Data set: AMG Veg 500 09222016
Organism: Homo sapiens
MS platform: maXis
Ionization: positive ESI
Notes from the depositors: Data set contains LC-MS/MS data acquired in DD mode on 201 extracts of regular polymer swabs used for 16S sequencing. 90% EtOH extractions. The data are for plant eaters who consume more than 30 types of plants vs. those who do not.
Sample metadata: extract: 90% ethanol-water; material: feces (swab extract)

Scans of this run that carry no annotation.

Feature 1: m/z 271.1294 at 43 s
>50%: 271.131
10-50%: 207.056 / 183.034
<10%: 269.182 / 265.071 / 251.079 / 249.121 / 225.052 / 217.202 / 183.079 / 181.037 / 174.070 / 173.128 / 163.033 / 137.016 / 131.969 / 130.964 / 112.980

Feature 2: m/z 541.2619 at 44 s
>50%: 541.264 / 539.268
10-50%: 481.265
<10%: 539.193 / 508.004 / 494.047 / 482.259 / 463.259 / 437.248 / 408.178 / 387.987 / 269.043 / 259.114 / 248.961 / 245.937 / 166.006 / 157.059 / 156.095

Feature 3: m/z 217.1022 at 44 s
>50%: 217.104 / 144.078
10-50%: 207.053 / 184.059 / 180.146 / 173.079 / 171.938 / 161.044 / 155.069 / 151.946 / 143.968 / 143.072 / 116.019 / 116.003 / 115.053 / 111.046 / 86.095 / 83.052

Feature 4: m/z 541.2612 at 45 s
>50%: 541.263 / 539.267
10-50%: 481.259
<10%: 539.192 / 482.261 / 442.897 / 420.222 / 360.930 / 337.929 / 295.894 / 287.147 / 280.062 / 275.119 / 243.069 / 222.896 / 210.922 / 170.973 / 147.042

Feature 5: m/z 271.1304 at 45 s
>50%: 271.129
10-50%: 249.117 / 233.071 / 181.041 / 171.122
<10%: 259.083 / 251.079 / 238.108 / 211.029 / 207.047 / 182.058 / 152.066 / 146.062 / 145.016 / 136.950 / 128.997 / 128.044 / 116.071

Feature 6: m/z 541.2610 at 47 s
>50%: 541.262 / 539.266
10-50%: 481.261
<10%: 539.186 / 538.251 / 515.188 / 495.961 / 486.978 / 482.274 / 451.499 / 421.099 / 382.881 / 355.852 / 319.124 / 263.146 / 183.113 / 136.072 / 87.040

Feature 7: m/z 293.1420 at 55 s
>50%: 293.143
10-50%: 251.077 / 207.053
<10%: 291.178 / 277.102 / 254.968 / 241.036 / 233.068 / 221.142 / 218.092 / 196.085 / 181.036 / 176.070 / 170.995 / 163.027 / 145.018 / 141.952 / 125.098

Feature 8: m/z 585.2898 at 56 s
>50%: 585.289 / 583.296
<10%: 583.200 / 527.294 / 526.297 / 525.284 / 419.719 / 409.911 / 388.207 / 363.158 / 297.898 / 286.056 / 264.938 / 261.129 / 218.994 / 179.090 / 148.107 / 87.041

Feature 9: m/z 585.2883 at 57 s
>50%: 585.289 / 583.292
10-50%: 525.288
<10%: 570.083 / 569.313 / 526.282 / 507.274 / 503.334 / 489.319 / 452.229 / 412.147 / 345.143 / 341.008 / 275.110 / 199.100 / 199.024 / 155.066 / 81.035

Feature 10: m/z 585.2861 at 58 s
>50%: 585.289 / 583.292
10-50%: 525.283
<10%: 583.222 / 526.291 / 435.065 / 430.948 / 391.909 / 385.799 / 376.143 / 372.915 / 360.068 / 357.104 / 267.991 / 217.111 / 139.113 / 134.094 / 109.094

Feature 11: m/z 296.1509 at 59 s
>50%: 296.149
10-50%: 294.217 / 273.042 / 251.242 / 248.162 / 246.035 / 235.023 / 189.045 / 178.027 / 165.077 / 146.092 / 143.984 / 139.018 / 124.078 / 120.045 / 119.049 / 89.065 / 80.055

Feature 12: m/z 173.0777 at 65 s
>50%: 173.076
10-50%: 160.020 / 158.075 / 150.016 / 149.963 / 140.946 / 132.006 / 131.948 / 113.940 / 112.975 / 102.968
<10%: 167.942 / 123.055 / 122.020 / 107.974

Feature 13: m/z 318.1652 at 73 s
>50%: 318.167
10-50%: 133.085 / 89.060
<10%: 316.149 / 274.009 / 266.918 / 265.192 / 251.174 / 231.163 / 225.989 / 222.071 / 221.990 / 181.070 / 177.116 / 168.108 / 167.094 / 134.076 / 80.054

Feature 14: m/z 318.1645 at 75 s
>50%: 318.165
10-50%: 89.062
<10%: 316.658 / 316.157 / 315.662 / 303.196 / 293.893 / 288.177 / 287.075 / 281.073 / 280.134 / 206.108 / 200.063 / 163.032 / 150.982 / 147.134 / 133.084 / 114.075

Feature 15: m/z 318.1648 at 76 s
>50%: 318.166
<10%: 316.663 / 263.128 / 241.094 / 239.151 / 227.204 / 206.102 / 190.937 / 182.092 / 177.117 / 167.064 / 151.145 / 133.086 / 121.072 / 119.089 / 119.072 / 89.059 / 80.049

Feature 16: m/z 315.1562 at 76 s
>50%: 315.158
10-50%: 277.097 / 271.127 / 251.074 / 231.051 / 207.056 / 145.016
<10%: 295.141 / 293.037 / 183.078 / 174.071 / 166.089 / 161.067 / 152.066 / 133.083 / 129.059 / 122.066 / 89.064

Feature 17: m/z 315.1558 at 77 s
>50%: 315.155
10-50%: 207.052 / 89.058
<10%: 305.048 / 303.099 / 293.143 / 290.905 / 277.093 / 252.082 / 251.082 / 233.074 / 179.027 / 166.091 / 163.029 / 149.062 / 133.088 / 107.071 / 87.100

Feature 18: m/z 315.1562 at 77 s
>50%: 315.157
10-50%: 251.081 / 183.077 / 133.086
<10%: 288.151 / 285.114 / 242.924 / 233.065 / 215.058 / 196.082 / 167.025 / 166.090 / 158.061 / 145.018 / 144.069 / 136.035 / 119.039 / 90.901

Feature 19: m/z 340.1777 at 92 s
>50%: 340.177
<10%: 338.670 / 337.169 / 309.137 / 300.090 / 281.126 / 278.112 / 277.058 / 275.069 / 179.173 / 177.113 / 166.091 / 146.099 / 120.083 / 110.069 / 89.059 / 80.052 / 77.999

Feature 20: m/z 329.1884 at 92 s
>50%: 89.059
10-50%: 292.119 / 286.284 / 285.918 / 284.176 / 265.158 / 259.983 / 256.072 / 229.050 / 180.889 / 178.126 / 172.990 / 166.088 / 144.074 / 134.089 / 133.083 / 123.075 / 90.063

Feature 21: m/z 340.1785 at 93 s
>50%: 340.177
<10%: 338.673 / 338.177 / 304.085 / 287.719 / 211.013 / 208.089 / 194.118 / 166.089 / 160.050 / 133.093 / 129.049 / 124.986 / 124.079 / 122.068 / 102.063 / 99.046 / 89.060

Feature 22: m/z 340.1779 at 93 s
>50%: 340.180
10-50%: 89.059
<10%: 338.173 / 337.675 / 295.077 / 278.183 / 275.155 / 268.889 / 255.186 / 230.102 / 230.039 / 180.116 / 177.115 / 155.098 / 133.083 / 95.084 / 90.061 / 87.042

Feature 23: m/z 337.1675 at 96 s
>50%: 337.169
10-50%: 166.089 / 89.060
<10%: 335.161 / 291.987 / 270.083 / 251.073 / 239.153 / 207.060 / 204.076 / 191.101 / 188.103 / 177.110 / 163.032 / 145.017 / 144.077 / 143.108 / 133.084

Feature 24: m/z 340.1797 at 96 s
>50%: 340.178
<10%: 338.170 / 337.672 / 335.204 / 327.112 / 305.159 / 277.099 / 250.042 / 221.145 / 216.969 / 200.043 / 188.013 / 166.089 / 155.094 / 148.077 / 133.084 / 117.057 / 89.059

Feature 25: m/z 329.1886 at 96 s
>50%: 89.058
10-50%: 305.202 / 266.166 / 263.910 / 263.051 / 221.131 / 217.097 / 188.104 / 184.040 / 177.111 / 169.088 / 166.089 / 144.087 / 144.069 / 134.091 / 133.086 / 132.105 / 119.031

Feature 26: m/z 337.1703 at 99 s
>50%: 337.171 / 89.058
10-50%: 271.134 / 233.071 / 207.055 / 189.959 / 189.050 / 181.036 / 177.109 / 176.083 / 173.081 / 166.091 / 161.057 / 144.074 / 133.084 / 111.039
<10%: 277.095 / 272.132

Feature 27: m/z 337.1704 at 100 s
>50%: 337.172
10-50%: 331.216 / 183.078 / 144.076 / 133.083 / 89.059
<10%: 304.111 / 241.043 / 237.095 / 229.106 / 207.061 / 177.116 / 153.065 / 149.108 / 146.020 / 132.042 / 120.082 / 93.055

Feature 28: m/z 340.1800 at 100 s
>50%: 340.179
10-50%: 338.168
<10%: 337.689 / 317.663 / 314.833 / 314.055 / 276.126 / 261.133 / 252.085 / 243.910 / 236.835 / 194.072 / 144.084 / 143.971 / 102.067 / 90.947 / 89.060 / 87.048

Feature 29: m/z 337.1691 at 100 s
>50%: 337.168
10-50%: 251.079 / 183.079 / 144.078 / 89.059
<10%: 321.125 / 303.219 / 268.084 / 207.052 / 199.040 / 188.108 / 177.110 / 177.034 / 171.028 / 166.086 / 163.028 / 156.073 / 120.079

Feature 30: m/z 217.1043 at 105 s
>50%: 217.104
10-50%: 152.067 / 101.028
<10%: 182.097 / 164.156 / 151.932 / 144.965 / 131.049 / 129.977 / 88.074
